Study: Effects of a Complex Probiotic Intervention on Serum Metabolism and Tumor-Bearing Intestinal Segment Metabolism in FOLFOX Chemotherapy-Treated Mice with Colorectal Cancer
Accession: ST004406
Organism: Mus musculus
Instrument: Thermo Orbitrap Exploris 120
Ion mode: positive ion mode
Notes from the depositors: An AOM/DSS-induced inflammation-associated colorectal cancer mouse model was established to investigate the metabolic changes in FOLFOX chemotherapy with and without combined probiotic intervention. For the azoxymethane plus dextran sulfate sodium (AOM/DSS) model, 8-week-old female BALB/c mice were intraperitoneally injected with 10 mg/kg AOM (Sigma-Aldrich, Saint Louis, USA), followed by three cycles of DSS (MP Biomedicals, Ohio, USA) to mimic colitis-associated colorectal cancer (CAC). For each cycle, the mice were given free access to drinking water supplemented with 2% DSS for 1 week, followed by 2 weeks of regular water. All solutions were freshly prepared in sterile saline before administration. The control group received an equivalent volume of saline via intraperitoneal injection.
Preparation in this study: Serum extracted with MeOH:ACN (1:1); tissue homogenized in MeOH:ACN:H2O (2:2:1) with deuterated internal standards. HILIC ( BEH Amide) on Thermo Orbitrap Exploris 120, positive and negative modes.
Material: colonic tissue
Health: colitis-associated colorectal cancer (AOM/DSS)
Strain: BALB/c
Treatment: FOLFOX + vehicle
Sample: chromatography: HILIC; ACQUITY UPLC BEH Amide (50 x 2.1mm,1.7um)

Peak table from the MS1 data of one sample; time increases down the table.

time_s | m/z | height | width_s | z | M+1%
43 | 81.842 | 3.0e5 | 7 | - | -
43 | 82.953 | 2.9e5 | 9 | - | -
43 | 300.191 | 2.7e5 | 7 | - | -
43 | 674.509 | 2.2e5 | 7 | - | -
43 | 752.518 | 2.0e5 | 5 | - | -
43 | 285.289 | 1.7e5 | 3 | - | -
43 | 288.289 | 5.5e5 | 3 | - | -
43 | 78.505 | 4.1e5 | 7 | - | -
43 | 454.388 | 2.4e5 | 11 | - | -
44 | 704.521 | 1.1e6 | 9 | 1 | 47
44 | 692.556 | 3.8e5 | 7 | - | -
44 | 79.614 | 2.1e5 | 9 | - | -
45 | 690.504 | 5.6e5 | 10 | - | -
45 | 714.506 | 4.2e5 | 10 | - | -
45 | 180.174 | 3.8e5 | 4 | - | -
45 | 113.071 | 3.3e5 | 27 | - | -
45 | 702.505 | 3.0e5 | 8 | - | -
45 | 813.680 | 2.9e5 | 10 | - | -
45 | 109.059 | 2.5e5 | 25 | - | -
45 | 692.522 | 2.1e5 | 9 | - | -
45 | 482.404 | 2.1e5 | 30 | - | -
45 | 797.624 | 1.8e5 | 6 | - | -
45 | 207.097 | 5.3e5 | 5 | - | -
45 | 198.185 | 5.2e5 | 4 | - | -
45 | 266.172 | 3.8e5 | 4 | - | -
45 | 120.065 | 1.7e5 | 20 | - | -
46 | 270.315 | 2.0e6 | 5 | 1 | 21
46 | 83.060 | 1.5e6 | 7 | - | -
46 | 251.077 | 1.1e6 | 5 | 1 | 16
46 | 318.300 | 7.8e5 | 3 | - | -
46 | 448.342 | 5.8e5 | 10 | - | -
46 | 358.227 | 5.8e5 | 6 | 1 | 37
46 | 337.237 | 5.8e5 | 6 | - | -
46 | 99.091 | 4.7e5 | 23 | - | -
46 | 397.305 | 2.6e5 | 3 | - | -
47 | 166.049 | 9.5e5 | 7 | - | -
47 | 212.118 | 9.5e5 | 4 | - | -
47 | 173.071 | 5.9e5 | 25 | - | -
47 | 529.529 | 5.7e5 | 6 | 1 | 50
47 | 750.599 | 4.6e5 | 9 | 1 | 42
